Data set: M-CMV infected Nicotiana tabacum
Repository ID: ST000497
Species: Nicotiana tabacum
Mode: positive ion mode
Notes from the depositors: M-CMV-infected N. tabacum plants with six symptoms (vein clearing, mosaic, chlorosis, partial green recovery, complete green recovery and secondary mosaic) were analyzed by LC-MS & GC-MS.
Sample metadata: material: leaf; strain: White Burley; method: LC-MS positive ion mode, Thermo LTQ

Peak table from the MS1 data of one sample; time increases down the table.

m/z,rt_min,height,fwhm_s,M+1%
918.6,6.16,2.3e4,15,-
964.7,6.16,1.7e4,4,-
206.1,6.16,1.7e4,39,-
937.5,6.16,1.6e4,5,-
786.6,6.16,1.6e4,5,-
606.6,6.16,1.5e4,6,-
923.7,6.16,1.4e4,11,-
957.7,6.16,1.4e4,4,65
405.3,6.16,1.4e4,2,-
671.6,6.16,1.3e4,4,-
979.6,6.16,1.3e4,2,-
296.1,6.16,1.2e4,8,-
986.4,6.16,1.2e4,6,97
881.8,6.17,5.2e4,6,-
908.1,6.17,4.5e4,10,-
892.6,6.17,4.0e4,8,-
980.2,6.17,3.5e4,6,-
982.2,6.17,3.3e4,7,-
855.8,6.17,2.9e4,11,-
663.5,6.17,2.5e4,7,-
369.5,6.17,2.4e4,10,-
791.9,6.17,2.2e4,6,-
930.6,6.17,2.1e4,5,-
766.8,6.17,1.9e4,3,-
200.3,6.17,1.5e4,3,-
757.7,6.17,1.4e4,5,-
599.5,6.17,1.3e4,4,-
732.5,6.17,1.2e4,6,48
985.2,6.17,1.1e4,5,-
823.8,6.17,1.1e4,9,-
348.3,6.17,1.1e4,4,-
666.6,6.17,1.1e4,6,-
379.3,6.17,1.0e4,10,-
904.4,6.18,4.4e4,6,-
863.9,6.18,3.4e4,3,-
940.7,6.18,1.6e4,8,-
900.9,6.18,1.6e4,4,-
971.7,6.18,1.1e4,3,76
200.9,6.19,3.2e4,4,-
688.5,6.19,1.5e4,3,65
